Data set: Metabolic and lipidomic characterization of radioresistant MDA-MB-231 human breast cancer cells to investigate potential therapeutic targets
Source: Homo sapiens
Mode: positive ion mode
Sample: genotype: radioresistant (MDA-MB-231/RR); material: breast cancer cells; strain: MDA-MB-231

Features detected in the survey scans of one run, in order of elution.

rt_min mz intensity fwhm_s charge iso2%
0.83 808.6 2.4e4 11 - -
0.83 648.5 1.8e4 2 - -
0.83 782.1 1.7e4 2 - -
0.83 763.6 1.6e4 2 - -
0.83 896.3 3.3e4 2 - -
0.83 768.5 3.3e4 6 - -
0.83 759.1 3.2e4 2 - -
0.83 895.2 2.9e4 2 - -
0.83 746.5 2.8e4 6 - -
0.83 640.5 2.5e4 4 - -
0.83 790.6 2.5e4 3 - -
0.83 834.7 2.5e4 6 - -
0.83 1168.3 2.2e4 9 - -
0.83 575.7 2.1e4 6 - -
0.83 719.9 2.0e4 5 - -
0.83 773.7 1.9e4 1 - -
0.83 1057.2 1.9e4 2 - -
0.83 1071.9 1.8e4 5 - -
0.83 718.3 1.8e4 10 - -
0.83 1044.1 1.7e4 1 - -
0.83 533.1 1.6e4 4 - -
0.83 838.5 1.6e4 1 1 -
0.83 820.8 2.7e4 4 - -
0.83 627.2 2.6e4 4 - -
0.83 615.0 2.5e4 6 - -
0.83 794.4 1.9e4 8 - -
0.84 1168.8 2.0e4 6 - -
0.84 783.8 1.9e4 3 - -
0.84 735.6 1.7e4 3 - -
0.84 798.3 2.6e4 18 - -
0.84 985.3 2.1e4 2 - -
0.84 706.4 1.9e4 3 1 -
0.84 730.5 1.8e4 6 - -
0.84 919.3 1.7e4 2 1 -
0.84 1014.1 3.0e4 3 - -
0.84 607.2 2.3e4 7 - -
0.84 775.9 2.1e4 4 - -
0.84 641.9 1.9e4 8 - -
0.84 735.5 1.9e4 8 - -
0.84 617.1 1.9e4 3 - -
0.84 1040.7 1.8e4 3 - -
0.84 826.3 2.3e4 3 - -
0.84 809.5 2.0e4 7 - -
0.84 1058.9 1.8e4 2 - -
0.84 593.5 2.8e4 3 - -
0.84 576.2 2.6e4 8 - -
0.84 704.5 2.6e4 5 - -
0.84 823.0 2.4e4 4 - -
0.84 822.4 2.4e4 10 - -
0.84 733.7 2.4e4 2 - -
0.84 1026.6 1.9e4 2 - -
0.84 791.3 1.7e4 7 - -
0.84 1024.0 1.6e4 1 - -
0.85 578.5 3.2e4 3 - -
0.85 733.5 3.1e4 7 - -
0.85 832.0 2.7e4 5 - -
0.85 596.0 2.5e4 8 - -
0.85 810.3 2.4e4 3 - -
0.85 615.2 2.3e4 4 - -
0.85 508.7 2.0e4 2 - -
0.85 780.5 1.9e4 3 1 -
0.85 564.2 1.8e4 9 - -
0.85 831.4 1.8e4 2 - -
0.85 1039.5 1.7e4 2 - -
0.85 643.1 1.7e4 6 - -
0.85 703.5 2.5e4 5 - -
0.85 1037.1 2.3e4 4 - -
0.85 794.3 1.7e4 2 - -
0.85 632.0 1.6e4 2 - -
0.85 783.5 2.9e4 5 - -
0.85 625.0 2.5e4 7 - -
0.85 687.1 2.3e4 6 - -
0.85 615.2 2.3e4 2 - -
0.85 584.1 2.1e4 4 - -
0.85 812.5 2.0e4 7 - -
0.85 778.0 1.9e4 2 - -
0.85 919.9 1.7e4 1 - -
0.85 774.6 2.6e4 4 - -
0.85 799.3 2.6e4 6 - -
0.85 612.5 2.5e4 1 - -
0.85 597.0 1.8e4 2 - -
0.85 1041.2 1.7e4 7 - -
0.85 608.4 3.4e4 7 - -
0.85 796.5 2.9e4 5 - -
0.85 782.5 2.6e4 5 - -
0.85 615.5 2.1e4 5 - -
0.85 1034.8 2.0e4 6 - -
0.85 813.4 2.0e4 8 - -
0.85 772.7 1.8e4 1 1 -
0.85 688.1 1.8e4 2 - -
0.85 1043.2 1.8e4 1 - -
0.85 748.5 1.7e4 1 - -
0.86 833.4 2.2e4 3 1 -
0.86 1032.6 1.8e4 1 1 -
0.86 722.4 1.7e4 2 - -
0.86 598.3 1.6e4 1 - -
0.86 563.2 2.8e4 8 - -
0.86 687.8 2.5e4 1 - -
0.86 782.2 2.0e4 1 - -
0.86 606.3 1.7e4 2 - -
0.86 720.5 3.3e4 1 - -
0.86 531.9 3.0e4 1 - -
0.86 586.1 3.0e4 7 - -
0.86 707.5 2.1e4 6 - -
0.86 730.4 2.1e4 4 - -
0.86 613.9 1.8e4 3 - -
0.87 563.1 3.1e4 5 1 -
0.87 808.6 2.7e4 4 - -
0.87 795.9 2.3e4 12 - -
0.87 629.1 2.2e4 15 - -
0.87 811.5 2.2e4 5 - -
0.87 1169.3 2.0e4 10 1 -
0.87 795.6 2.0e4 2 - -
0.87 508.6 1.8e4 4 - -
0.87 876.5 3.1e4 1 - -
0.87 828.9 3.1e4 1 1 -
0.87 734.8 2.7e4 1 - -
0.87 583.2 2.3e4 11 - -
0.87 579.6 1.9e4 5 - -
0.87 1031.6 1.9e4 2 - -
0.87 600.7 1.7e4 1 - -
0.87 835.6 1.7e4 4 - -
0.87 1008.6 1.7e4 5 - -
0.87 595.7 3.1e4 7 1 -
0.87 797.9 2.9e4 19 - -
0.87 814.6 2.6e4 5 - -
0.87 918.2 1.9e4 4 - -
0.87 896.2 1.9e4 1 1 -
0.87 600.9 1.8e4 7 - -
0.87 837.0 1.7e4 2 - -
0.87 1009.4 3.3e4 1 - -
0.87 612.8 2.7e4 7 - -
0.87 985.2 2.4e4 6 - -
0.87 811.3 2.1e4 1 - -
0.87 705.5 1.8e4 7 - -
0.87 703.0 1.7e4 2 - -
0.87 805.4 3.0e4 5 - -
0.87 587.0 2.2e4 6 - -
0.87 584.3 2.1e4 4 - -
0.87 794.0 1.7e4 2 - -
0.87 582.7 1.7e4 6 - -
0.88 796.6 2.6e4 6 - -
0.88 748.5 2.5e4 2 - -
0.88 631.1 2.1e4 5 - -
0.88 810.5 2.1e4 10 - -
0.88 783.8 2.0e4 3 - -
0.88 829.5 2.0e4 2 - -
0.88 772.6 1.9e4 6 - -
0.88 706.5 1.8e4 4 - -
0.88 469.9 1.7e4 5 - -
0.88 768.4 3.2e4 6 - -
0.88 578.2 2.8e4 5 - -
0.88 799.7 2.8e4 5 - -
0.88 824.2 2.3e4 8 - -
0.88 747.5 2.2e4 10 - -
0.88 828.5 1.9e4 6 - -
0.88 689.4 1.8e4 1 - -
0.88 792.5 1.6e4 4 - -
0.88 734.5 3.3e4 10 - -
0.88 810.5 2.6e4 5 - -
0.88 583.0 2.5e4 10 - -
0.88 641.1 2.2e4 9 - -
0.88 775.5 2.2e4 5 - -
0.88 830.8 2.0e4 10 - -
0.88 639.5 2.0e4 2 - -
0.88 705.1 1.8e4 2 - -
0.88 1040.2 1.8e4 3 - -
0.88 657.0 1.7e4 2 - -
0.88 733.7 2.7e4 2 - -
0.88 759.6 2.4e4 0 - -
0.88 1072.5 2.2e4 4 - -
0.88 623.0 2.1e4 8 - -
0.88 777.0 2.1e4 3 - -
0.88 778.3 1.8e4 9 - -
0.88 610.4 3.3e4 3 - -
0.88 607.0 3.1e4 5 - -
0.88 758.1 2.9e4 3 - -
0.88 590.8 2.4e4 6 - -
0.88 1037.3 2.1e4 6 - -
0.89 768.4 3.2e4 7 - -
0.89 684.0 2.5e4 4 - -
0.89 814.8 2.2e4 2 - -
0.89 766.4 1.9e4 7 - -
0.89 806.0 1.8e4 4 - -
0.89 987.2 1.7e4 2 - -
0.89 750.4 1.6e4 1 - -
0.89 586.4 3.0e4 3 - -
0.89 795.7 2.7e4 2 - -
0.89 776.1 2.7e4 27 - -
0.89 895.3 2.5e4 3 - -
0.89 798.6 2.3e4 1 - -
0.89 1041.3 2.1e4 5 - -
0.89 1024.5 2.1e4 1 - -
0.89 809.8 1.7e4 1 - -
0.89 1037.7 1.7e4 4 - -
0.89 841.1 1.7e4 2 - -
0.89 688.2 2.1e4 5 - -
0.89 702.8 1.9e4 4 - -
0.89 960.0 1.9e4 2 - -
0.89 779.4 1.8e4 1 - -
